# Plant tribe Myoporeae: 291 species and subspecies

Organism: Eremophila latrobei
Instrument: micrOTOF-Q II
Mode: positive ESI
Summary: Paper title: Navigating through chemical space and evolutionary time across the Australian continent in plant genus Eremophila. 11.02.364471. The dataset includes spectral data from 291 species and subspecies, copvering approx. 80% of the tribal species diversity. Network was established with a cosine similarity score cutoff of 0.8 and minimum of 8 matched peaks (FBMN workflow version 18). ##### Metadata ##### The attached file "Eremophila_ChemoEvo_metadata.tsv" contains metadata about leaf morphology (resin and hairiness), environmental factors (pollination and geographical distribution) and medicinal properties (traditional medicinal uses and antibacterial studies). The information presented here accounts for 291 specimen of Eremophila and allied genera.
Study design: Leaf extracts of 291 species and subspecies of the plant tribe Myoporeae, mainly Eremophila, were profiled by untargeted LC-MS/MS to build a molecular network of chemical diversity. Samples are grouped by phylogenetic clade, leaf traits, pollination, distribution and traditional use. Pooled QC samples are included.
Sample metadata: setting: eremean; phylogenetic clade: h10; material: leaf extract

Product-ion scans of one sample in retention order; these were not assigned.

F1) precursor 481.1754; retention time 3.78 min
95.0613 107
113.0708 999
114.0755 74
134.0782 25
207.0660 108
351.1045 20
481.1783 47

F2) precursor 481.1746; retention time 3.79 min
95.0593 104
113.0702 999
114.0731 30
207.0637 112

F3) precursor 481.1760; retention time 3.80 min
95.0595 110
113.0706 999
114.0742 38
207.0686 108

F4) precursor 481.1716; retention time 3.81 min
68.0467 21
95.0599 110
113.0711 999
114.0748 51
207.0654 135
208.0648 25
369.1147 20

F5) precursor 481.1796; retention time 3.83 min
95.0604 100
113.0717 999
114.0731 88
207.0649 150
208.0682 33
481.1787 24

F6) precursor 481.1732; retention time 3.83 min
95.0602 150
113.0705 999
114.0708 54
175.0350 26
207.0632 115
208.0644 20
351.1063 21
369.1237 22

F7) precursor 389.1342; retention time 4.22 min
119.0484 32
147.0515 95
165.0879 58
175.0411 289
176.0441 57
191.1543 32
207.0650 999
208.0714 169
208.1477 35
209.1514 55

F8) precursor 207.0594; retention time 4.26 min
65.0394 113
89.0408 76
91.0536 999
104.0307 67
119.0480 382
132.0221 96
135.0434 95
147.0434 250
149.0219 172
164.0411 100

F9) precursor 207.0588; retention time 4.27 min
89.0373 197
91.0540 999
104.0350 104
117.0337 112
119.0491 416
132.0213 314
147.0442 421
148.0493 95
149.0202 80
164.0462 77

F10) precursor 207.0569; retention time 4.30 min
65.0384 134
91.0534 999
104.0255 83
119.0513 404
120.0526 86
132.0194 134
135.0497 94
147.0446 155
149.0281 89
179.0688 81

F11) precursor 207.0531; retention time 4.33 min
90.0455 143
91.0539 999
92.0566 146
104.0258 151
118.0407 107
119.0495 423
132.0206 403
147.0425 427
149.0260 127
179.0706 156

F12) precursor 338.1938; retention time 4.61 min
137.0789 69
172.0336 50
204.1363 455
205.1392 84
269.2287 55
338.1961 999

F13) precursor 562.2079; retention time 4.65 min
151.0311 80
175.0408 69
176.0884 96
194.1040 518
195.1098 76
207.0665 999
208.0696 106
351.1003 106
369.1193 175
439.1069 63

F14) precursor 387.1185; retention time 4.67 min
119.0481 53
121.1072 25
147.0443 27
163.1130 24
175.0374 283
176.0586 26
207.0657 999
208.0654 160
209.0671 24
351.1087 42

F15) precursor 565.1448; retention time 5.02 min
207.0649 929
379.0785 497
409.0897 627
427.1025 999
457.1159 510
469.1108 504
499.1160 611
511.1223 691
529.1318 865
547.1467 549

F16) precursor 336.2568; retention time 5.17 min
68.0604 47
70.0645 180
72.0814 46
100.0766 43
125.0913 36
178.1599 999
179.1621 162
206.1854 37
207.0676 49

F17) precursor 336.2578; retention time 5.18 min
67.0524 42
70.0647 210
101.0717 33
143.0796 49
149.1097 31
178.1595 999
179.1615 170
276.1085 33

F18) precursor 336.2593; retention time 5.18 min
70.0630 171
100.0947 33
110.0954 44
120.0773 40
121.0896 47
136.1098 36
143.0969 32
178.1591 999
179.1614 190

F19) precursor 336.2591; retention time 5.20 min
70.0657 176
72.0798 99
91.0617 40
107.0880 59
109.0986 59
110.0926 43
134.0576 34
178.1588 999
179.1596 172
206.1423 45

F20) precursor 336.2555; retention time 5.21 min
67.0528 45
70.0646 177
72.0418 33
72.0779 76
100.0745 35
101.0718 57
107.0870 45
109.1004 48
178.1599 999
179.1589 146

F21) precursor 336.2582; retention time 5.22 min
70.0641 213
100.0752 75
101.0687 51
109.0989 29
177.0608 45
178.1585 999
179.1630 157
215.9785 32
216.0784 34
319.0521 28

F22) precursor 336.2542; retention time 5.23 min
70.0646 230
100.0732 30
101.0709 77
109.0950 37
110.0941 37
121.0949 30
148.1562 26
149.0468 24
178.1590 999
179.1636 129

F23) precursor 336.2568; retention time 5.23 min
70.0646 197
71.0667 46
72.0788 33
81.0629 56
100.0753 47
101.0701 30
108.0827 29
109.0960 28
178.1588 999
179.1614 141

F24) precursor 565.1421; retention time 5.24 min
175.0409 83
177.0457 81
207.0649 999
208.0728 81
351.1082 80
397.1031 122
427.1009 130
445.1237 117
457.0984 100
529.1307 200

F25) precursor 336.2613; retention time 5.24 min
67.0525 36
70.0652 170
81.0651 26
101.0696 33
109.0991 24
110.1065 22
149.0882 29
178.1599 999
179.1600 203
245.1170 29

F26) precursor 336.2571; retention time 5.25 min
67.0513 54
70.0651 235
72.0825 43
101.0713 35
109.1013 30
110.0943 58
117.1006 29
143.0857 102
178.1585 999
179.1613 152

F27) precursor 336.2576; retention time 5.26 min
70.0661 189
101.0698 51
110.0971 30
143.0821 29
163.0917 31
177.0570 58
178.1585 999
179.1635 116
206.1698 26
279.1509 23

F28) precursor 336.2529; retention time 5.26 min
70.0663 155
72.0816 44
100.0756 37
101.0722 21
109.0993 52
110.0979 53
177.0556 32
178.1588 999
179.1637 129
206.1496 25

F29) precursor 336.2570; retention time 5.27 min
67.0516 29
70.0657 227
100.0755 26
101.0712 40
109.0992 24
110.0955 30
143.0836 38
177.0538 33
178.1596 999
179.1629 124

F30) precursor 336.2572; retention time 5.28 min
70.0646 138
72.0799 40
100.0744 21
101.0698 63
109.1016 25
147.0598 22
178.1596 999
179.1620 127
180.1664 27

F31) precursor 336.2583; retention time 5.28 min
67.0596 24
70.0650 276
101.0686 32
109.1002 32
110.0982 49
121.1009 24
178.1583 999
179.1601 178

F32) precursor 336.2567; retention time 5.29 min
70.0633 168
101.0687 44
109.1001 41
110.1008 21
178.1600 999
179.1606 123

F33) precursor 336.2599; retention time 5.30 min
67.0514 36
70.0644 173
72.0807 20
100.0759 40
101.0720 65
109.0972 35
143.0777 22
178.1586 999
179.1621 140

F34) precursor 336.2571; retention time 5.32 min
70.0653 212
72.0823 34
100.0749 55
101.0683 30
109.0997 29
110.0961 43
143.0783 31
178.1586 999
179.1595 180

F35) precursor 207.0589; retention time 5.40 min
65.0385 99
89.0391 100
91.0533 999
118.0432 94
119.0475 552
132.0188 221
133.0276 148
135.0527 87
147.0437 385
149.0228 189

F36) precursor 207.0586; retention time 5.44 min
65.0386 95
76.0276 74
91.0547 999
117.0336 83
118.0388 176
119.0507 514
132.0214 159
135.0441 199
147.0438 330
149.0207 197

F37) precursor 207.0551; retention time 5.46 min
89.0384 130
91.0535 999
108.0574 169
119.0492 719
121.0271 144
132.0211 226
147.0446 455
149.0223 180
175.0388 142
179.0682 158

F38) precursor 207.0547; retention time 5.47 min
65.0367 94
91.0545 999
107.0495 81
119.0479 630
132.0227 152
147.0445 411
149.0249 207
157.0359 90
164.0468 91
179.0784 96

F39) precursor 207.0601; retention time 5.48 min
91.0539 999
95.0495 94
119.0493 570
129.0439 102
132.0226 187
135.0457 111
136.0529 86
147.0432 524
149.0220 173
175.0341 89

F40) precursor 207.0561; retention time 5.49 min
89.0422 93
91.0538 999
104.0268 86
119.0504 311
132.0204 110
135.0431 172
136.0516 82
147.0443 373
148.0471 82
149.0226 260

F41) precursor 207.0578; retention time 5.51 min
65.0389 95
89.0381 117
91.0537 999
119.0502 481
132.0189 180
135.0452 110
136.0518 90
147.0454 255
149.0215 198
164.0470 108

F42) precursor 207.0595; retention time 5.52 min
91.0532 999
92.0563 84
118.0406 108
119.0487 635
121.0288 114
132.0206 191
136.0502 109
147.0478 330
149.0244 128
179.0728 89

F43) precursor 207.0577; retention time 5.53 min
89.0378 176
91.0550 999
119.0501 519
121.0273 133
132.0213 194
135.0440 116
147.0463 396
149.0229 281
164.0468 154
179.0750 174

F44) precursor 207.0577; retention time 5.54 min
65.0380 77
91.0545 999
118.0391 126
119.0490 758
132.0204 179
135.0455 95
147.0454 353
149.0238 85
164.0481 73
175.0358 96

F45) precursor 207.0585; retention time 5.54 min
65.0407 112
89.0382 105
91.0543 999
92.0575 110
119.0491 732
132.0186 218
147.0448 402
149.0253 167
164.0443 112
179.0688 124

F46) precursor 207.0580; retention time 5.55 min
89.0387 124
91.0540 999
92.0569 86
119.0499 473
132.0221 192
133.0263 89
135.0450 117
147.0444 311
149.0236 183
179.0709 167

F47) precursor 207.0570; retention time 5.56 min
65.0384 98
89.0403 130
91.0543 999
92.0580 134
118.0398 122
119.0497 470
132.0180 174
135.0443 100
147.0445 337
149.0233 108

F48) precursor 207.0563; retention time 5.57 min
65.0387 91
91.0553 999
92.0574 92
118.0414 93
119.0485 588
132.0206 175
135.0406 129
136.0523 139
147.0422 423
149.0229 186

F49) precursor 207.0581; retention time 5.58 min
65.0379 109
89.0371 147
91.0538 999
117.0386 87
119.0494 579
132.0190 183
147.0440 391
149.0244 201
164.0457 104
179.0694 89

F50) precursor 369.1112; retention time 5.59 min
81.0337 147
85.0261 65
99.0432 71
119.0494 102
147.0486 88
175.0390 597
176.0416 95
207.0666 999
208.0652 101
351.1081 87

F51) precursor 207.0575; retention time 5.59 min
65.0383 170
91.0536 999
107.0479 142
119.0505 685
120.0514 89
132.0212 253
135.0453 108
147.0455 305
149.0242 234
164.0493 127

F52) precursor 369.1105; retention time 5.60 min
81.0321 89
99.0431 61
109.0355 79
119.0506 73
147.0437 145
175.0385 784
176.0454 104
207.0655 999
208.0644 104
351.1141 95

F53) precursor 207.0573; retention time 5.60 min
76.0303 91
91.0544 999
118.0411 95
119.0501 523
132.0200 138
136.0564 114
147.0441 355
149.0224 159
164.0477 96
175.0376 112

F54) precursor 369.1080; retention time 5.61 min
69.0328 69
81.0354 96
85.0274 65
119.0492 112
147.0455 119
175.0411 440
176.0390 66
207.0642 999
208.0695 140
351.1022 71

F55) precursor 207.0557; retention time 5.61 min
89.0363 159
91.0538 999
118.0394 96
119.0492 467
132.0180 180
136.0563 95
147.0435 323
148.0447 90
149.0248 147
179.0705 101

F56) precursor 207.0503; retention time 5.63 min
89.0388 102
91.0540 999
92.0575 85
119.0479 455
132.0205 170
133.0971 102
135.0436 110
147.0423 347
149.0215 87
179.0682 131

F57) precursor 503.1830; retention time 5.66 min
137.0592 999
138.0643 112
161.0598 256
175.0777 366
187.0750 129
279.1039 173
291.0999 143
292.1128 84
311.1288 456
323.1253 250

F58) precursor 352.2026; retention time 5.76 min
79.0519 45
86.0549 85
95.0135 65
104.0690 164
125.0635 45
126.0909 106
144.1011 999
145.1044 59
147.0794 354
148.0788 72

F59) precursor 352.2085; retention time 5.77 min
81.0326 83
86.0624 72
104.0704 160
125.0583 133
126.0906 95
144.1015 999
145.1072 65
147.0799 528
148.0835 76
193.0776 92

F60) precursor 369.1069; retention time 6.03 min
99.0412 68
119.0512 85
147.0432 123
175.0398 389
207.0619 999
208.0670 99
209.0546 61
